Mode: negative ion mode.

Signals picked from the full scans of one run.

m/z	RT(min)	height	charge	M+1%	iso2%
134.893	15.09	8.3e1	-	-	-
199.848	15.20	7.7e1	-	-	-
395.254	15.23	1.1e2	-	-	-
116.923	15.28	3.9e2	-	-	-
325.179	15.31	1.0e2	-	-	-
325.182	15.46	1.0e2	1	22	-
199.850	15.61	7.9e1	-	-	-
117.926	15.62	8.8e1	-	-	-
200.856	15.64	8.3e1	-	-	-
381.277	15.65	9.8e1	1	28	-
200.854	15.75	8.9e1	-	-	-
293.178	15.78	8.0e1	-	-	-
325.182	15.79	1.1e2	-	-	-
355.158	15.81	1.2e2	1	37	40
467.311	15.98	2.4e2	1	48	-
134.893	16.05	1.3e2	1	13	-
200.855	16.08	1.1e2	-	-	-
199.849	16.09	1.1e2	-	-	-
293.176	16.18	8.8e1	-	-	-
481.326	16.21	8.0e1	-	-	-
684.500	16.26	1.1e2	1	54	-
683.498	16.29	2.2e2	-	-	-
293.177	16.29	8.2e1	-	-	-
572.425	16.34	2.9e2	1	43	11
405.264	16.38	1.4e2	-	-	-
423.319	16.43	1.2e2	-	-	-
495.308	16.45	3.2e2	1	40	11
523.339	16.55	9.6e1	1	46	-
451.313	16.58	1.4e3	1	32	8
467.340	16.62	1.2e2	1	33	-
200.854	16.68	9.8e1	-	-	-
112.984	16.83	1.4e2	-	-	-
200.856	16.84	8.6e1	-	-	-
293.178	16.89	8.5e1	1	23	-
437.335	16.90	8.7e2	1	39	7
791.484	16.99	9.3e2	1	52	16
781.463	16.99	1.8e2	-	-	-
719.428	17.00	1.5e2	1	59	-
679.403	17.00	1.5e2	-	-	-
783.458	17.00	1.1e2	-	-	-
782.456	17.00	7.4e1	-	-	-
451.319	17.02	3.1e2	1	33	-
572.417	17.02	1.4e2	-	-	-
293.175	17.02	1.1e2	-	-	-
683.499	17.02	1.0e2	1	53	-
117.923	17.02	7.6e1	-	-	-
436.252	17.02	7.3e1	-	-	-
115.915	17.03	5.5e2	-	-	-
495.340	17.03	4.5e2	1	33	-
100.930	17.03	3.0e2	-	-	-
242.172	17.03	2.2e2	-	-	-
697.502	17.03	1.4e2	1	56	-
683.492	17.03	1.3e2	1	43	-
585.364	17.03	1.1e2	-	-	-
325.183	17.03	9.7e1	-	-	-
101.932	17.03	7.4e1	-	-	-
466.326	17.04	2.0e3	1	26	-
699.489	17.04	1.0e2	-	-	-
566.259	17.04	8.3e1	-	-	-
565.253	17.05	1.1e2	-	-	-
452.404	17.06	7.3e1	-	-	-
479.311	17.06	6.9e2	1	35	-
134.891	17.06	3.3e2	1	16	49
481.325	17.06	8.2e1	-	-	-
200.858	17.07	1.3e2	-	-	-
199.850	17.09	8.9e1	-	-	-
451.348	17.17	1.1e3	1	38	-
481.326	17.17	6.3e2	-	-	-
669.517	17.23	2.3e2	1	49	16
479.348	17.24	2.2e2	-	-	-
451.343	17.26	1.7e2	-	-	-
465.336	17.43	8.8e1	-	-	-
467.316	17.45	1.2e2	-	-	-
465.360	17.52	2.3e2	-	-	-
199.850	17.55	7.4e1	-	-	-
669.483	17.57	1.5e2	-	-	-
123.902	17.61	7.5e1	-	-	-
405.264	17.63	2.7e2	1	28	-
697.476	17.69	2.5e2	1	55	23
849.517	17.81	8.3e1	-	-	-
104.908	17.82	3.4e2	-	-	-
114.938	17.82	2.8e2	-	-	-
148.899	17.82	2.8e2	-	-	-
691.597	17.82	1.1e2	-	-	-
178.862	17.83	6.2e2	-	-	-
182.858	17.83	5.4e2	-	-	-
136.870	17.83	4.9e2	-	-	-
138.868	17.83	4.2e2	-	-	-
140.867	17.83	1.7e2	-	-	-
168.834	17.83	4.6e2	-	-	-
172.831	17.84	3.6e2	-	-	-
102.948	17.84	9.3e1	-	-	-
115.918	17.85	7.4e1	-	-	-
127.870	17.86	1.2e2	-	-	-
166.832	17.87	8.0e1	-	-	-
134.893	17.88	2.4e2	-	-	-
158.845	17.88	1.6e2	-	-	-
243.794	17.88	9.3e1	-	-	-
304.707	17.88	8.6e1	-	-	-
141.868	17.89	8.3e1	-	-	-
206.824	17.89	7.3e1	-	-	-
126.881	17.90	9.3e1	-	-	-
176.833	17.90	8.1e1	-	-	-
125.873	17.91	1.6e2	-	-	-
217.860	17.96	9.0e1	-	-	-
180.898	17.96	7.7e1	-	-	-
262.856	17.98	9.4e1	-	-	-
173.870	17.98	9.1e1	-	-	-
570.695	17.99	7.6e1	-	-	-
136.907	17.99	7.5e1	-	-	-
263.864	18.00	1.1e2	-	-	-
190.926	18.00	1.5e2	1	9	-
146.937	18.00	1.2e2	-	-	-
307.852	18.01	1.1e2	-	-	-
102.948	18.02	1.5e2	-	-	-
307.853	18.12	9.2e1	-	-	-
